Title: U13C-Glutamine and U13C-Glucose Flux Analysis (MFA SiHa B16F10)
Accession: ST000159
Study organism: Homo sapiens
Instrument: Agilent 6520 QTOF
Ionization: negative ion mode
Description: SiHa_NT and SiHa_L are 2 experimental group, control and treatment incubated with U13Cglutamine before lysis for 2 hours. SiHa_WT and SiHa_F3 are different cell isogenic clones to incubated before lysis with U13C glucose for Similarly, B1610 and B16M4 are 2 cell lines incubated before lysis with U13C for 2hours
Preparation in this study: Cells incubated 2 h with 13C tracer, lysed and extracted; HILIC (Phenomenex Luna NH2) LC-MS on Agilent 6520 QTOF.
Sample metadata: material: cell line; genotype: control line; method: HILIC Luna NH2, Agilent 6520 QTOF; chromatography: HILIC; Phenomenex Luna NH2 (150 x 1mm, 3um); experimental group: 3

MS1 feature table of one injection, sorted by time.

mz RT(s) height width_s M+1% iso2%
195.907 1609 2.3e3 30 - -
372.866 1610 3.8e3 196 28 -
186.973 1611 3.5e3 269 - -
176.895 1611 1.9e3 7 - -
423.272 1611 1.0e3 16 - -
345.013 1612 1.3e3 33 - -
516.797 1612 1.2e3 5 - -
551.800 1612 1.0e3 8 - -
390.964 1613 1.2e3 36 - -
175.958 1613 1.2e3 39 - -
137.937 1615 3.1e3 255 - -
208.935 1615 1.8e3 60 - -
195.032 1615 1.5e3 43 - -
177.041 1615 1.3e3 15 - -
581.349 1615 1.0e3 13 - -
489.293 1616 1.4e3 11 - -
625.347 1617 1.1e3 9 - -
402.190 1617 1.0e3 11 - -
361.189 1618 1.3e3 22 - -
330.997 1619 1.7e3 29 - -
332.879 1619 1.3e3 7 - -
195.905 1619 1.2e3 9 - -
261.127 1620 1.1e3 10 - -
685.372 1621 1.1e3 33 - -
157.123 1622 1.4e3 68 - -
685.362 1622 1.2e3 9 - -
208.071 1623 2.2e3 60 - -
268.156 1623 1.7e3 13 - -
94.981 1623 1.0e3 37 - -
574.317 1624 1.2e3 13 - -
404.230 1625 1.2e3 23 - -
601.321 1625 1.2e3 29 - -
713.373 1625 1.1e3 19 - -
432.264 1626 2.5e3 67 - -
177.039 1626 1.4e3 11 - -
592.329 1626 1.3e3 51 - -
446.273 1626 1.3e3 6 - -
669.377 1626 1.2e3 9 - -
314.876 1626 1.1e3 26 - -
715.378 1626 1.0e3 28 - -
168.966 1626 1.0e3 23 - -
174.059 1627 3.1e3 108 - -
473.288 1627 1.7e3 21 - -
434.288 1627 1.3e3 11 - -
669.367 1627 1.2e3 17 - -
476.304 1627 1.2e3 26 - -
635.360 1627 1.1e3 12 - -
312.987 1628 3.2e3 62 25 -
459.308 1628 2.3e3 55 - -
607.378 1628 2.0e3 17 - -
414.859 1628 1.2e3 12 - -
625.360 1628 1.1e3 11 - -
416.270 1629 3.7e3 43 - -
253.021 1629 3.2e3 93 - -
138.936 1629 2.5e3 65 - -
304.170 1629 1.6e3 27 - -
673.371 1629 1.4e3 44 - -
625.353 1629 1.2e3 22 - -
661.364 1629 1.0e3 28 - -
435.278 1630 1.4e3 21 - -
417.266 1630 1.1e3 20 - -
176.981 1630 1.0e3 22 - -
293.176 1631 2.1e3 19 - -
643.365 1631 2.0e3 11 - -
177.043 1631 1.9e3 16 - -
463.278 1631 1.7e3 32 - -
657.349 1631 1.1e3 23 - -
691.373 1631 1.0e3 24 - -
637.356 1631 1.0e3 30 - -
607.382 1632 2.4e3 37 - -
699.389 1632 2.0e3 32 53 -
617.350 1632 1.6e3 29 - -
345.011 1632 1.4e3 8 - -
651.354 1632 1.2e3 19 - -
581.363 1633 1.6e3 26 - -
495.298 1633 1.2e3 30 - -
675.368 1633 1.1e3 35 - -
715.385 1633 1.1e3 19 - -
618.343 1633 1.0e3 16 - -
477.291 1633 1.0e3 18 - -
236.176 1634 3.7e3 19 - -
361.189 1634 1.5e3 101 - -
313.239 1634 1.4e3 20 - -
659.360 1634 1.3e3 37 - -
735.378 1634 1.2e3 32 67 -
819.421 1634 1.1e3 24 - -
236.180 1635 3.7e3 14 - -
449.289 1635 3.4e3 54 33 -
447.275 1635 3.0e3 72 - -
475.302 1635 2.6e3 37 - -
315.255 1635 2.4e3 21 - -
330.993 1635 2.1e3 31 - -
519.326 1635 1.5e3 22 - -
408.991 1635 1.5e3 22 - -
427.002 1635 1.4e3 21 - -
418.249 1635 1.4e3 65 - -
423.274 1635 1.3e3 36 - -
217.102 1635 1.2e3 65 - -
461.291 1636 2.5e3 69 - -
325.031 1636 2.1e3 10 - -
